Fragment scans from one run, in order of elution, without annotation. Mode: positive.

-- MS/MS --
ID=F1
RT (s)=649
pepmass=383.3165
mass/charge;rel. int.
97.099;0.09
111.045;0.08
115.039;0.08
137.137;0.10
147.074;0.07
165.076;0.08
194.123;0.07
195.212;0.08
200.050;0.08
209.170;0.09
211.144;0.10
211.236;0.07
235.105;0.08
255.280;0.11
257.080;0.12
271.098;0.13
292.274;0.08
297.855;0.09
312.967;0.10
313.145;1.00
314.134;0.16
314.985;0.08
319.263;0.30
320.276;0.21
347.154;0.11
352.074;0.07
381.212;0.31
381.362;0.08

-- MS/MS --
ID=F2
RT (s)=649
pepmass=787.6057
mass/charge;rel. int.
177.124;0.04
184.072;0.12
210.127;0.05
221.089;0.05
248.140;0.04
250.157;0.15
252.149;0.04
253.190;0.05
273.057;0.04
278.143;0.04
318.219;0.04
335.124;0.04
400.182;0.04
403.289;0.04
405.300;1.00
406.300;0.18
407.304;0.10
443.810;0.04
581.280;0.05
586.736;0.05
594.193;0.04
599.072;0.04
603.236;0.04
668.680;0.05
669.473;0.06
677.792;0.04
784.561;0.06
785.557;0.06

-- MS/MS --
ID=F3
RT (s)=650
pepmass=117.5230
mass/charge;rel. int.
75.945;1.00
108.020;0.88

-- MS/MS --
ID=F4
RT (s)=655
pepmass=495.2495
mass/charge;rel. int.
83.083;0.10
139.146;0.03
163.051;0.05
215.128;0.05
220.910;0.04
228.077;0.04
229.082;0.03
232.112;0.05
234.979;0.04
240.059;0.04
243.072;0.04
250.160;0.07
251.082;0.05
313.994;0.04
335.126;0.34
336.112;0.07
376.133;0.03
412.263;0.03
428.745;0.03
438.780;0.05
447.052;0.03
448.741;0.04
448.977;0.04
466.659;0.04
479.004;0.04
489.183;0.04
493.387;0.03
495.251;1.00

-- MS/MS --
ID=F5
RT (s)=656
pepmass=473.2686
mass/charge;rel. int.
140.131;0.02
201.167;0.02
202.169;0.03
203.037;0.06
204.043;0.03
215.037;0.03
215.070;0.02
217.051;0.05
229.089;0.04
243.102;0.03
255.109;0.02
257.082;0.14
258.096;0.04
259.096;0.10
271.094;0.05
271.135;0.03
285.143;0.03
313.063;0.03
313.143;1.00
314.147;0.11
387.255;0.03
417.213;0.13
418.090;0.02
418.210;0.05
431.169;0.02
437.066;0.02
453.680;0.03
473.267;0.71

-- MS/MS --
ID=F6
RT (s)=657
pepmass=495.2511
mass/charge;rel. int.
83.084;0.07
133.053;0.06
171.021;0.05
175.034;0.06
177.114;0.06
220.900;0.05
250.174;0.07
251.069;0.05
259.169;0.06
266.089;0.05
267.105;0.06
293.083;0.05
335.126;0.38
336.133;0.17
353.782;0.05
355.168;0.05
376.149;0.05
393.085;0.05
396.142;0.06
405.117;0.07
433.888;0.06
456.150;0.05
473.346;0.06
474.822;0.07
486.192;0.07
492.712;0.05
492.849;0.07
495.252;1.00

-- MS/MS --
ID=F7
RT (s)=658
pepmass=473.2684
mass/charge;rel. int.
161.134;0.10
200.044;0.07
203.034;0.11
215.029;0.07
215.060;0.14
224.204;0.08
229.060;0.10
233.985;0.10
246.084;0.10
257.084;0.26
259.102;0.14
271.097;0.08
272.100;0.08
273.121;0.09
313.105;0.08
313.145;1.00
314.156;0.25
344.969;0.08
348.810;0.07
367.804;0.07
387.740;0.07
393.976;0.07
417.162;0.08
417.204;0.24
418.225;0.14
470.288;0.09
471.167;0.13
473.268;0.60

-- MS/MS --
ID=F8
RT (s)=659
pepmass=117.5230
mass/charge;rel. int.
74.938;0.59
75.933;0.68
76.919;0.84
85.003;1.00
112.953;0.41
115.967;0.62

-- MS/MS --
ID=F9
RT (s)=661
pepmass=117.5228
mass/charge;rel. int.
76.931;1.00
93.944;0.59
105.025;0.52

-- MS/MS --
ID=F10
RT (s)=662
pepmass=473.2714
mass/charge;rel. int.
85.067;0.03
157.106;0.04
161.131;0.06
189.061;0.04
203.037;0.05
217.050;0.04
217.102;0.04
224.041;0.03
243.103;0.05
255.060;0.04
257.006;0.03
257.051;0.05
257.085;0.21
259.106;0.08
271.063;0.04
271.106;0.04
272.109;0.03
272.219;0.04
281.730;0.04
313.145;1.00
314.155;0.17
322.129;0.03
361.150;0.04
417.203;0.09
458.541;0.04
470.404;0.04
471.264;0.04
473.270;0.52

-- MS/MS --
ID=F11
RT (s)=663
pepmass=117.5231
mass/charge;rel. int.
116.971;1.00
117.701;0.08
117.956;0.25

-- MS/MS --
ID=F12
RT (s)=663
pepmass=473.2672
mass/charge;rel. int.
215.037;0.07
215.070;0.06
220.045;0.08
229.085;0.08
239.070;0.05
243.115;0.07
245.076;0.06
247.097;0.07
253.104;0.06
255.066;0.05
257.081;0.33
259.101;0.19
285.114;0.05
292.106;0.08
298.078;0.06
306.784;0.05
307.137;0.05
313.145;1.00
314.146;0.12
335.124;0.05
357.070;0.06
358.194;0.05
374.007;0.06
387.188;0.06
417.203;0.09
425.220;0.06
471.250;0.10
473.263;0.25

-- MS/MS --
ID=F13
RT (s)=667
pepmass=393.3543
mass/charge;rel. int.
82.942;0.14
83.085;1.00
112.033;0.11
129.068;0.15
134.109;0.12
135.121;0.26
137.126;0.11
139.144;0.15
167.077;0.15
183.118;0.14
185.117;0.12
191.187;0.14
199.144;0.20
229.089;0.12
236.150;0.14
253.194;0.18
266.097;0.12
268.221;0.12
302.922;0.14
309.261;0.28
332.994;0.12
349.660;0.15
354.296;0.14
359.279;0.14
364.022;0.13
368.786;0.12
376.255;0.13
393.358;0.50

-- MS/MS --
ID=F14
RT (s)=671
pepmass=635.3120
mass/charge;rel. int.
194.098;0.08
235.139;0.04
250.159;0.25
251.170;0.07
252.176;0.14
280.054;0.05
284.058;0.05
296.092;0.04
308.087;0.04
310.074;0.09
310.109;0.66
311.111;0.13
322.111;0.04
338.102;0.88
339.105;0.24
340.118;0.18
390.132;0.10
505.204;0.04
521.210;0.04
547.218;0.04
559.218;0.04
587.259;0.33
588.259;0.11
589.268;0.84
590.277;0.30
633.149;0.21
633.294;0.64
635.312;1.00

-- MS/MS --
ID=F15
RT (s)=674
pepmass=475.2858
mass/charge;rel. int.
133.101;0.03
161.131;0.04
183.081;0.03
203.037;0.15
215.039;0.04
217.050;0.08
229.091;0.03
257.081;0.12
258.085;0.06
259.096;0.22
260.102;0.03
269.086;0.03
271.098;0.07
273.115;0.07
282.092;0.03
284.105;0.03
297.112;0.08
299.121;0.03
311.134;0.03
313.097;0.03
313.143;1.00
314.148;0.13
323.133;0.03
351.156;0.03
391.180;0.03
419.220;0.09
420.229;0.03
475.285;0.83

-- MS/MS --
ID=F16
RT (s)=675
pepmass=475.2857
mass/charge;rel. int.
121.102;0.04
173.129;0.04
187.040;0.06
203.036;0.05
215.030;0.03
215.064;0.03
217.049;0.08
229.050;0.03
245.081;0.05
247.093;0.05
257.082;0.22
258.081;0.03
259.097;0.19
271.098;0.09
271.131;0.03
273.114;0.07
297.112;0.10
313.144;0.89
314.146;0.09
315.147;0.03
318.346;0.03
325.140;0.07
327.157;0.03
353.177;0.04
363.160;0.03
419.210;0.05
420.220;0.03
475.286;1.00

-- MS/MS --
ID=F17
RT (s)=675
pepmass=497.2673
mass/charge;rel. int.
143.070;0.01
144.085;0.01
166.113;0.01
173.083;0.01
184.890;0.01
220.116;0.02
234.097;0.01
234.128;0.07
235.139;0.05
235.174;0.02
250.159;0.16
251.166;0.02
265.078;0.01
267.073;0.01
274.144;0.01
285.027;0.01
304.740;0.02
310.075;0.01
368.790;0.02
383.774;0.01
404.744;0.01
427.266;0.01
443.246;0.02
467.529;0.01
472.749;0.02
494.281;0.01
494.565;0.03
497.268;1.00

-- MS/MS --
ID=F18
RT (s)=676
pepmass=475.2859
mass/charge;rel. int.
121.100;0.05
161.139;0.05
203.033;0.06
215.035;0.13
215.067;0.06
243.058;0.05
246.085;0.05
251.071;0.07
255.067;0.06
257.084;0.19
259.101;0.10
259.309;0.04
265.084;0.05
269.088;0.05
271.099;0.19
273.113;0.10
285.058;0.05
285.110;0.05
286.126;0.04
287.130;0.04
311.129;0.04
313.068;0.05
313.145;1.00
314.147;0.17
351.163;0.07
419.225;0.08
420.221;0.07
475.285;0.67

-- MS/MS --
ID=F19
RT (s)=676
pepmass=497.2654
mass/charge;rel. int.
155.970;0.04
158.965;0.03
165.069;0.04
169.131;0.03
178.049;0.03
187.076;0.03
196.109;0.03
199.083;0.03
207.106;0.05
218.112;0.04
220.109;0.07
224.123;0.04
234.132;0.14
235.135;0.13
250.118;0.05
250.159;1.00
251.164;0.20
295.217;0.03
335.130;0.04
336.148;0.04
373.159;0.03
383.321;0.03
385.760;0.04
387.123;0.04
443.261;0.04
458.007;0.03
494.568;0.04
497.266;0.95

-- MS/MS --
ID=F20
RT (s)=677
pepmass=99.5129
mass/charge;rel. int.
79.000;0.56
88.005;0.49
98.005;1.00

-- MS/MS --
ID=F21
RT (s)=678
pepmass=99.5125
mass/charge;rel. int.
87.007;0.60
88.005;1.00
97.008;1.00

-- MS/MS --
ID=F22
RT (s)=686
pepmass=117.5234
mass/charge;rel. int.
76.933;0.97
105.035;0.84
112.947;0.78
115.940;1.00

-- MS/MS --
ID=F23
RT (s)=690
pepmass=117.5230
mass/charge;rel. int.
94.941;1.00

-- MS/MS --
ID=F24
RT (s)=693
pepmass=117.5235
mass/charge;rel. int.
88.112;0.70
94.941;1.00

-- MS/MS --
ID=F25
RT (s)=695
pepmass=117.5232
mass/charge;rel. int.
85.042;1.00
105.021;0.55

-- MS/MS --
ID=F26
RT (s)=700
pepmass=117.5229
mass/charge;rel. int.
75.936;0.74
94.944;1.00
104.015;0.89

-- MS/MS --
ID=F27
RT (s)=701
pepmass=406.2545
mass/charge;rel. int.
85.027;0.34
127.036;0.22
130.999;0.14
156.012;0.16
171.035;0.12
184.077;0.13
201.059;0.11
219.068;0.11
220.018;0.11
238.907;0.11
336.114;0.16
340.116;0.17
360.807;0.11
384.774;0.16
385.243;0.21
385.746;0.80
386.095;0.13
386.191;0.11
386.247;1.00
386.742;0.46
387.239;0.12
391.709;0.17
393.747;0.11
394.746;0.80
395.248;0.52
395.752;0.57
396.249;0.31
399.226;0.17

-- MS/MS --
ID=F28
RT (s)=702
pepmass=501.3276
mass/charge;rel. int.
220.114;0.08
221.120;0.04
234.128;0.11
235.137;0.15
236.143;0.03
250.160;1.00
251.163;0.17
252.171;0.03
318.223;0.03
501.326;0.04

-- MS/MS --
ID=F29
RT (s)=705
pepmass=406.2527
mass/charge;rel. int.
84.090;0.08
97.101;0.17
140.990;0.08
143.003;0.08
145.050;0.58
158.011;0.08
180.900;0.09
193.193;0.14
204.019;0.13
213.063;0.09
213.999;0.09
214.112;0.08
228.048;0.10
244.045;0.08
373.169;0.09
376.758;0.16
384.240;0.27
384.733;0.09
385.740;1.00
385.833;0.10
386.244;0.35
386.758;0.16
386.948;0.09
387.364;0.08
394.746;0.64
395.249;0.43
395.755;0.28
396.256;0.18

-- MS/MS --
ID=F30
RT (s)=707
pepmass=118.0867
mass/charge;rel. int.
90.887;0.08
118.086;1.00

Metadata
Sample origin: Citrus sinensis
MS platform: maXis 4G
Preparation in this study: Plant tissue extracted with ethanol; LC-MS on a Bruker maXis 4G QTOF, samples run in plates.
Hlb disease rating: 1
Genotype: rootstock: Swingle
Strain: Hamlin
Material: Roots
Data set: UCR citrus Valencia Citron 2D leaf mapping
